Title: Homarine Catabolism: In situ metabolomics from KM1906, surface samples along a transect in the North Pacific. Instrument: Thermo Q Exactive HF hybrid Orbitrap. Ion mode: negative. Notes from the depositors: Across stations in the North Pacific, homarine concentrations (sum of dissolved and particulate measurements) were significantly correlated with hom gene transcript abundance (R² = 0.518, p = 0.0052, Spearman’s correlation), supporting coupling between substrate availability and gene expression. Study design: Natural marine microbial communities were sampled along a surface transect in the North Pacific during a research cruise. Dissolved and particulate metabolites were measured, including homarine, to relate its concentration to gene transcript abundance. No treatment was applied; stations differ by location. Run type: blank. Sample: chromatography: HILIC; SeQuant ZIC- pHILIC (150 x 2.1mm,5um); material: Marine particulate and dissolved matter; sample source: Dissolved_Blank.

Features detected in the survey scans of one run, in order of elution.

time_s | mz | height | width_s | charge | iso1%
583 | 94.996 | 5.2e4 | 9 | - | -
584 | 178.962 | 6.7e4 | 7 | - | -
585 | 160.037 | 1.5e5 | 14 | - | -
585 | 183.102 | 7.8e4 | 6 | - | -
585 | 272.884 | 6.3e4 | 6 | - | -
585 | 143.070 | 6.2e4 | 10 | - | -
585 | 123.987 | 4.1e4 | 8 | - | -
585 | 239.140 | 6.4e4 | 8 | - | -
585 | 200.944 | 5.1e4 | 9 | - | -
587 | 124.032 | 6.2e4 | 25 | - | -
587 | 122.071 | 5.3e4 | 9 | - | -
588 | 177.981 | 1.1e5 | 13 | - | -
588 | 114.935 | 1.1e5 | 16 | - | -
588 | 157.086 | 5.9e4 | 8 | - | -
588 | 124.055 | 4.6e4 | 12 | - | -
589 | 176.993 | 2.3e5 | 14 | - | -
589 | 294.904 | 5.6e4 | 6 | - | -
590 | 184.967 | 6.9e4 | 6 | - | -
591 | 212.016 | 1.1e5 | 10 | - | -
592 | 254.907 | 1.1e5 | 18 | - | -
592 | 196.936 | 9.7e4 | 17 | - | -
592 | 123.962 | 5.5e4 | 7 | - | -
593 | 131.035 | 1.6e5 | 14 | - | -
593 | 93.008 | 7.8e4 | 12 | - | -
593 | 195.906 | 6.9e4 | 15 | - | -
593 | 125.899 | 6.0e4 | 10 | - | -
594 | 89.023 | 1.2e5 | 29 | - | -
594 | 210.932 | 6.2e4 | 20 | - | -
595 | 118.040 | 1.6e5 | 6 | - | -
595 | 95.024 | 1.5e5 | 7 | - | -
595 | 107.043 | 1.4e5 | 9 | - | -
595 | 122.035 | 1.3e5 | 10 | - | -
595 | 93.018 | 8.5e4 | 9 | - | -
595 | 164.035 | 7.3e4 | 10 | - | -
595 | 200.944 | 7.2e4 | 6 | - | -
595 | 107.049 | 5.4e4 | 9 | - | -
596 | 65.013 | 3.2e5 | 4 | - | -
596 | 92.049 | 2.5e5 | 64 | - | -
596 | 105.045 | 2.2e5 | 7 | - | -
596 | 150.066 | 1.4e5 | 12 | - | -
596 | 110.035 | 1.3e5 | 11 | - | -
596 | 135.035 | 1.1e5 | 43 | - | -
596 | 91.980 | 5.5e4 | 8 | - | -
597 | 212.240 | 2.0e5 | 18 | - | -
597 | 117.928 | 5.7e4 | 32 | - | -
597 | 169.086 | 5.7e4 | 9 | - | -
598 | 212.133 | 1.6e5 | 18 | - | -
598 | 61.970 | 9.9e4 | 15 | - | -
599 | 93.033 | 3.5e5 | 211 | - | -
599 | 94.931 | 1.2e5 | 15 | - | -
599 | 95.028 | 1.1e5 | 6 | - | -
599 | 152.034 | 9.3e4 | 14 | - | -
599 | 129.055 | 9.2e4 | 8 | - | -
599 | 143.071 | 7.5e4 | 12 | - | -
599 | 473.283 | 6.4e4 | 13 | - | -
600 | 175.954 | 6.3e4 | 7 | - | -
600 | 82.029 | 2.0e5 | 7 | - | -
600 | 212.018 | 1.8e5 | 55 | - | -
600 | 251.995 | 1.1e5 | 15 | - | -
600 | 283.630 | 8.2e4 | 29 | - | -
600 | 156.951 | 6.7e4 | 12 | - | -
601 | 148.051 | 2.8e5 | 5 | - | -
601 | 92.024 | 2.7e5 | 5 | - | -
601 | 82.040 | 2.5e5 | 11 | - | -
601 | 136.051 | 2.4e5 | 5 | - | -
601 | 68.013 | 2.4e5 | 6 | - | -
601 | 111.055 | 2.2e5 | 10 | - | -
601 | 134.035 | 2.2e5 | 6 | - | -
601 | 98.024 | 1.8e5 | 24 | - | -
601 | 286.912 | 7.3e4 | 25 | - | -
601 | 74.024 | 6.7e4 | 8 | - | -
602 | 403.978 | 2.1e5 | 11 | - | -
602 | 146.024 | 5.8e4 | 8 | - | -
603 | 102.055 | 1.9e5 | 48 | - | -
604 | 231.016 | 1.7e5 | 13 | - | -
604 | 206.163 | 8.0e4 | 8 | - | -
605 | 227.068 | 1.1e5 | 21 | - | -
605 | 358.881 | 8.7e4 | 7 | - | -
605 | 170.996 | 5.9e4 | 14 | - | -
606 | 199.170 | 9.4e4 | 9 | - | -
606 | 63.961 | 6.7e4 | 19 | - | -
607 | 232.009 | 1.0e5 | 12 | - | -
607 | 61.027 | 8.0e4 | 40 | - | -
607 | 72.992 | 7.3e4 | 14 | - | -
608 | 258.921 | 1.0e5 | 43 | - | -
608 | 215.082 | 8.9e4 | 13 | - | -
609 | 121.051 | 1.4e5 | 17 | - | -
609 | 117.018 | 8.3e4 | 24 | - | -
610 | 150.937 | 7.0e4 | 7 | - | -
611 | 123.983 | 5.8e4 | 11 | - | -
612 | 150.066 | 2.1e5 | 6 | - | -
612 | 138.066 | 1.3e5 | 6 | - | -
612 | 107.024 | 1.3e5 | 12 | - | -
612 | 162.066 | 1.1e5 | 11 | - | -
612 | 65.997 | 1.0e5 | 7 | - | -
612 | 187.061 | 8.2e4 | 29 | - | -
612 | 206.046 | 8.1e4 | 18 | - | -
612 | 436.858 | 7.8e4 | 10 | - | -
613 | 61.002 | 1.2e5 | 6 | - | -
613 | 227.064 | 1.1e5 | 17 | - | -
614 | 107.043 | 1.6e5 | 14 | - | -
616 | 61.115 | 2.0e5 | 7 | - | -
616 | 157.988 | 7.3e4 | 9 | - | -
616 | 179.997 | 5.7e4 | 15 | - | -
617 | 181.071 | 1.0e5 | 19 | - | -
617 | 173.082 | 7.8e4 | 22 | - | -
618 | 120.056 | 2.4e5 | 5 | - | -
618 | 118.040 | 1.9e5 | 7 | - | -
618 | 171.067 | 1.8e5 | 22 | - | -
618 | 124.051 | 9.4e4 | 20 | - | -
618 | 90.009 | 9.0e4 | 14 | - | -
618 | 116.024 | 5.0e4 | 4 | - | -
619 | 136.051 | 1.8e5 | 12 | - | -
619 | 163.062 | 1.7e5 | 6 | - | -
619 | 122.035 | 1.6e5 | 9 | - | -
619 | 157.051 | 1.5e5 | 32 | - | -
619 | 130.040 | 1.4e5 | 15 | - | -
619 | 133.051 | 1.4e5 | 22 | - | -
619 | 110.035 | 1.3e5 | 4 | - | -
619 | 175.062 | 1.1e5 | 12 | - | -
619 | 147.067 | 9.4e4 | 18 | - | -
619 | 121.040 | 8.1e4 | 4 | - | -
619 | 178.962 | 7.0e4 | 18 | - | -
619 | 143.071 | 5.8e4 | 11 | - | -
620 | 111.055 | 7.4e4 | 7 | - | -
620 | 97.040 | 6.1e4 | 6 | - | -
620 | 111.019 | 5.6e4 | 6 | - | -
621 | 95.983 | 6.2e4 | 7 | - | -
622 | 118.050 | 7.2e4 | 14 | - | -
623 | 61.017 | 2.7e5 | 5 | - | -
623 | 204.913 | 8.4e4 | 10 | - | -
624 | 221.023 | 2.4e5 | 17 | - | -
624 | 212.132 | 1.4e5 | 27 | - | -
624 | 200.944 | 7.1e4 | 21 | - | -
624 | 339.905 | 6.5e4 | 7 | - | -
624 | 165.040 | 5.0e4 | 11 | - | -
625 | 61.037 | 7.9e4 | 16 | - | -
625 | 406.869 | 5.6e4 | 9 | - | -
626 | 159.066 | 1.0e5 | 7 | - | -
627 | 136.936 | 8.0e4 | 24 | - | -
628 | 61.036 | 7.8e4 | 24 | - | -
628 | 195.906 | 7.4e4 | 21 | - | -
628 | 256.236 | 6.9e4 | 16 | - | -
628 | 436.858 | 5.9e4 | 11 | - | -
628 | 112.998 | 5.8e4 | 6 | - | -
629 | 298.914 | 7.3e4 | 21 | - | -
630 | 196.936 | 9.0e4 | 22 | - | -
630 | 87.008 | 6.5e4 | 21 | - | -
630 | 394.859 | 6.4e4 | 19 | - | -
630 | 96.969 | 5.4e4 | 14 | - | -
631 | 65.013 | 1.8e5 | 4 | - | -
631 | 157.011 | 1.1e5 | 33 | - | -
631 | 163.062 | 1.1e5 | 7 | - | -
631 | 228.915 | 8.0e4 | 22 | - | -
631 | 189.077 | 7.5e4 | 8 | - | -
631 | 316.880 | 6.3e4 | 18 | - | -
631 | 206.046 | 6.0e4 | 13 | - | -
633 | 169.086 | 7.1e4 | 10 | - | -
634 | 222.926 | 6.1e4 | 20 | - | -
635 | 283.630 | 7.8e4 | 13 | - | -
635 | 117.018 | 6.1e4 | 9 | - | -
636 | 157.988 | 6.8e4 | 13 | - | -
638 | 87.008 | 9.2e4 | 9 | - | -
639 | 170.996 | 5.9e4 | 7 | - | -
639 | 143.070 | 5.0e4 | 8 | - | -
640 | 79.956 | 6.6e4 | 17 | - | -
641 | 339.904 | 7.1e4 | 4 | - | -
641 | 273.989 | 6.1e4 | 10 | - | -
642 | 114.019 | 8.5e4 | 7 | - | -
642 | 114.935 | 8.0e4 | 9 | - | -
643 | 99.044 | 9.5e4 | 18 | - | -
643 | 127.025 | 9.1e4 | 20 | - | -
643 | 138.066 | 8.1e4 | 8 | - | -
643 | 272.884 | 4.9e4 | 6 | - | -
644 | 379.975 | 1.2e5 | 15 | - | -
644 | 168.024 | 1.0e5 | 11 | - | -
644 | 124.050 | 8.5e4 | 7 | - | -
644 | 101.023 | 7.9e4 | 38 | - | -
644 | 316.880 | 4.6e4 | 6 | - | -
645 | 61.001 | 3.2e5 | 9 | - | -
645 | 95.028 | 6.1e4 | 13 | - | -
645 | 341.110 | 5.4e4 | 10 | - | -
646 | 212.235 | 2.9e5 | 5 | - | -
646 | 131.035 | 2.4e5 | 8 | - | -
646 | 95.024 | 1.5e5 | 11 | - | -
646 | 212.241 | 1.0e5 | 7 | - | -
646 | 110.035 | 9.5e4 | 12 | - | -
646 | 200.944 | 6.8e4 | 14 | - | -
646 | 199.007 | 6.7e4 | 7 | - | -
647 | 143.034 | 1.4e5 | 17 | - | -
647 | 256.236 | 7.8e4 | 9 | - | -
647 | 436.858 | 6.5e4 | 16 | - | -
647 | 239.140 | 4.8e4 | 10 | - | -
648 | 61.037 | 6.2e4 | 7 | - | -
649 | 61.036 | 8.4e4 | 21 | - | -
650 | 212.131 | 1.5e5 | 20 | - | -
650 | 265.025 | 6.8e4 | 10 | - | -
650 | 221.154 | 5.7e4 | 6 | - | -
650 | 229.018 | 5.1e4 | 5 | - | -
651 | 157.988 | 8.3e4 | 39 | - | -
651 | 74.024 | 7.1e4 | 12 | - | -
652 | 175.954 | 1.0e5 | 47 | - | -
652 | 123.953 | 5.8e4 | 15 | - | -
653 | 61.115 | 2.1e5 | 18 | - | -
653 | 71.013 | 1.1e5 | 16 | - | -
653 | 216.030 | 8.4e4 | 19 | - | -
653 | 117.018 | 7.0e4 | 10 | - | -
654 | 186.078 | 1.3e5 | 12 | - | -
655 | 148.051 | 3.1e5 | 7 | - | -
655 | 122.035 | 2.9e5 | 8 | - | -
655 | 120.056 | 2.5e5 | 17 | - | -
655 | 150.066 | 2.4e5 | 10 | - | -
655 | 157.051 | 2.3e5 | 9 | - | -
655 | 130.040 | 2.3e5 | 6 | - | -
655 | 123.055 | 2.1e5 | 6 | - | -
655 | 133.051 | 2.1e5 | 13 | - | -
655 | 81.045 | 2.0e5 | 8 | - | -
655 | 82.029 | 1.9e5 | 29 | - | -
655 | 95.024 | 1.9e5 | 7 | - | -
655 | 159.067 | 1.8e5 | 7 | - | -
655 | 65.997 | 1.8e5 | 6 | - | -
655 | 107.024 | 1.8e5 | 4 | - | -
655 | 177.078 | 1.6e5 | 6 | - | -
655 | 147.067 | 1.6e5 | 13 | - | -
655 | 161.045 | 1.5e5 | 28 | - | -
655 | 110.035 | 1.4e5 | 7 | - | -
655 | 118.040 | 1.4e5 | 7 | - | -
655 | 124.051 | 1.3e5 | 11 | - | -
655 | 93.008 | 1.1e5 | 8 | - | -
656 | 155.058 | 1.4e5 | 26 | - | -
657 | 91.058 | 3.0e5 | 15 | - | -
658 | 210.059 | 2.9e5 | 16 | - | -
658 | 77.968 | 2.3e5 | 35 | - | -
658 | 137.035 | 9.3e4 | 24 | - | -
658 | 414.876 | 9.3e4 | 62 | - | -
658 | 335.902 | 8.8e4 | 7 | - | -
658 | 84.008 | 2.2e5 | 362 | - | -
658 | 216.921 | 1.9e5 | 48 | - | -
658 | 358.881 | 1.4e5 | 24 | - | -
658 | 136.936 | 1.3e5 | 41 | - | -
658 | 286.912 | 9.5e4 | 18 | - | -
658 | 99.019 | 8.2e4 | 10 | - | -
658 | 88.003 | 6.9e4 | 26 | - | -
658 | 210.932 | 5.6e4 | 7 | - | -
659 | 95.984 | 7.8e4 | 10 | - | -
660 | 171.067 | 2.0e5 | 11 | - | -
660 | 94.962 | 6.7e4 | 9 | - | -
661 | 212.235 | 3.4e5 | 7 | - | -
661 | 227.057 | 1.9e5 | 21 | - | -
661 | 95.027 | 1.4e5 | 7 | - | -
661 | 199.007 | 6.8e4 | 7 | - | -
662 | 94.931 | 2.2e5 | 8 | - | -
662 | 61.970 | 1.2e5 | 21 | - | -
662 | 173.961 | 9.9e4 | 23 | - | -
662 | 62.970 | 9.6e4 | 6 | - | -
662 | 172.838 | 8.9e4 | 6 | - | -
663 | 80.011 | 1.7e5 | 248 | - | -
663 | 63.961 | 6.9e4 | 12 | - | -
664 | 293.891 | 3.2e5 | 26 | - | -
664 | 61.001 | 3.2e5 | 6 | - | -
664 | 212.240 | 2.7e5 | 10 | - | -
664 | 95.029 | 1.0e5 | 12 | - | -
664 | 117.018 | 7.5e4 | 10 | - | -
665 | 294.888 | 1.7e5 | 30 | - | -
665 | 212.131 | 1.4e5 | 10 | - | -
665 | 195.905 | 1.0e5 | 17 | - | -
665 | 212.915 | 6.1e4 | 9 | - | -
666 | 332.884 | 3.3e5 | 34 | - | -
666 | 78.966 | 1.9e5 | 87 | - | -
666 | 371.869 | 1.2e5 | 33 | - | -
666 | 112.998 | 8.7e4 | 14 | - | -
667 | 189.077 | 1.2e5 | 10 | - | -
667 | 372.866 | 9.5e4 | 17 | - | -
667 | 283.630 | 8.9e4 | 22 | - | -
667 | 256.236 | 6.6e4 | 5 | - | -
668 | 354.866 | 2.1e5 | 35 | - | -
668 | 254.907 | 1.8e5 | 24 | - | -
668 | 176.929 | 1.8e5 | 28 | - | -
668 | 105.935 | 1.2e5 | 131 | - | -
668 | 196.936 | 1.1e5 | 49 | - | -
668 | 394.859 | 1.0e5 | 40 | - | -
668 | 178.962 | 8.3e4 | 21 | - | -
669 | 312.899 | 3.1e5 | 28 | - | -
669 | 143.070 | 7.1e4 | 12 | - | -
669 | 294.897 | 6.8e4 | 9 | - | -
670 | 184.967 | 6.5e4 | 8 | - | -
671 | 313.931 | 2.5e5 | 76 | - | -
671 | 88.003 | 9.0e4 | 8 | - | -
671 | 200.944 | 8.7e4 | 7 | - | -
671 | 316.880 | 7.8e4 | 33 | - | -
672 | 195.939 | 1.6e5 | 33 | - | -
672 | 314.874 | 1.1e5 | 20 | - | -
672 | 356.862 | 9.0e4 | 9 | - | -
672 | 114.019 | 6.4e4 | 5 | - | -
672 | 215.083 | 5.5e4 | 12 | - | -
674 | 210.932 | 8.0e4 | 11 | - | -
674 | 115.003 | 6.6e4 | 14 | - | -
675 | 212.133 | 1.4e5 | 20 | - | -
675 | 286.912 | 7.1e4 | 23 | - | -
675 | 129.018 | 5.1e4 | 8 | - | -
677 | 159.067 | 1.1e5 | 31 | - | -
677 | 228.915 | 1.1e5 | 31 | - | -
677 | 186.078 | 1.0e5 | 6 | - | -
677 | 93.008 | 6.4e4 | 7 | - | -
679 | 117.018 | 8.2e4 | 14 | - | -
679 | 87.008 | 6.4e4 | 6 | - | -
679 | 61.036 | 5.9e4 | 8 | - | -
680 | 99.044 | 5.5e4 | 9 | - | -
682 | 212.236 | 2.6e5 | 11 | - | -
683 | 173.045 | 1.1e5 | 25 | - | -
683 | 157.011 | 9.0e4 | 24 | - | -
683 | 101.023 | 8.2e4 | 44 | - | -
683 | 283.630 | 7.4e4 | 17 | - | -
683 | 124.014 | 6.2e4 | 35 | - | -
684 | 298.914 | 6.2e4 | 9 | - | -
685 | 118.040 | 1.2e5 | 20 | - | -
685 | 96.969 | 6.8e4 | 10 | - | -
685 | 145.051 | 2.5e5 | 7 | - | -
685 | 212.018 | 1.4e5 | 13 | - | -
685 | 131.035 | 1.1e5 | 8 | - | -
685 | 133.051 | 1.0e5 | 12 | - | -
685 | 189.077 | 9.1e4 | 10 | - | -
685 | 90.009 | 6.6e4 | 9 | - | -
685 | 124.039 | 5.8e4 | 6 | - | -
686 | 429.018 | 1.8e5 | 13 | - | -
686 | 89.023 | 7.8e4 | 51 | - | -
687 | 175.954 | 7.8e4 | 6 | - | -
688 | 525.006 | 9.0e4 | 14 | - | -
689 | 139.031 | 8.2e4 | 17 | - | -
690 | 395.005 | 1.3e5 | 14 | - | -
690 | 568.970 | 1.0e5 | 15 | - | -
690 | 432.990 | 9.5e4 | 17 | - | -
691 | 74.024 | 6.2e4 | 17 | - | -
693 | 138.066 | 9.3e4 | 9 | - | -
693 | 184.967 | 8.6e4 | 22 | - | -
693 | 137.035 | 7.6e4 | 8 | - | -
693 | 99.044 | 6.5e4 | 6 | - | -
694 | 94.962 | 5.1e4 | 6 | - | -
696 | 71.013 | 8.7e4 | 10 | - | -
696 | 87.008 | 8.2e4 | 23 | - | -
696 | 114.019 | 6.9e4 | 14 | - | -
697 | 61.115 | 2.1e5 | 7 | - | -
697 | 115.003 | 6.3e4 | 21 | - | -
698 | 195.906 | 7.6e4 | 26 | - | -
699 | 298.914 | 8.4e4 | 27 | - | -
699 | 104.034 | 2.2e5 | 10 | - | -
699 | 212.016 | 1.3e5 | 28 | - | -
699 | 278.001 | 1.0e5 | 17 | - | -
699 | 222.926 | 7.8e4 | 11 | - | -
699 | 107.933 | 5.3e4 | 8 | - | -
700 | 150.937 | 9.9e4 | 47 | - | -
700 | 95.028 | 7.1e4 | 15 | - | -
701 | 228.915 | 1.1e5 | 21 | - | -
701 | 96.969 | 9.7e4 | 8 | - | -
701 | 341.109 | 7.1e4 | 21 | - | -
701 | 143.070 | 6.6e4 | 13 | - | -
701 | 249.970 | 6.2e4 | 8 | - | -
701 | 175.954 | 5.5e4 | 11 | - | -
702 | 371.868 | 7.9e4 | 40 | - | -
702 | 394.859 | 7.7e4 | 19 | - | -
703 | 161.045 | 1.1e5 | 60 | - | -
704 | 286.912 | 6.8e4 | 4 | - | -
705 | 458.840 | 5.4e4 | 5 | - | -
706 | 92.024 | 3.5e5 | 6 | - | -
706 | 148.051 | 2.8e5 | 6 | - | -
706 | 82.040 | 2.6e5 | 4 | - | -
706 | 81.045 | 2.2e5 | 7 | - | -
706 | 107.024 | 2.0e5 | 8 | - | -
706 | 111.055 | 1.8e5 | 10 | - | -
706 | 110.035 | 1.8e5 | 7 | - | -
706 | 133.051 | 1.7e5 | 8 | - | -
706 | 124.051 | 1.5e5 | 10 | - | -
706 | 95.024 | 1.5e5 | 19 | - | -
706 | 212.131 | 1.5e5 | 27 | - | -
706 | 137.035 | 9.5e4 | 18 | - | -
706 | 111.019 | 8.3e4 | 8 | - | -
706 | 314.874 | 8.2e4 | 8 | - | -
706 | 211.787 | 5.6e4 | 7 | - | -
708 | 120.056 | 3.3e5 | 11 | - | -
708 | 130.040 | 3.2e5 | 8 | - | -
708 | 118.040 | 3.2e5 | 6 | - | -
708 | 163.062 | 3.1e5 | 7 | - | -
708 | 131.035 | 3.0e5 | 12 | - | -
708 | 121.051 | 2.8e5 | 7 | - | -
708 | 134.035 | 2.8e5 | 8 | - | -
708 | 157.051 | 2.7e5 | 8 | - | -
708 | 105.045 | 2.7e5 | 6 | - | -
708 | 186.078 | 2.3e5 | 10 | - | -
708 | 159.067 | 2.2e5 | 5 | - | -
708 | 150.066 | 2.2e5 | 7 | - | -
708 | 122.035 | 2.0e5 | 10 | - | -
708 | 123.055 | 2.0e5 | 10 | - | -
708 | 162.066 | 1.7e5 | 12 | - | -
708 | 189.077 | 1.6e5 | 11 | - | -
708 | 147.067 | 1.5e5 | 14 | - | -
708 | 175.062 | 1.3e5 | 12 | - | -
708 | 138.066 | 9.5e4 | 14 | - | -
708 | 173.082 | 8.5e4 | 9 | - | -
709 | 74.024 | 9.7e4 | 13 | - | -
710 | 112.998 | 9.5e4 | 18 | - | -
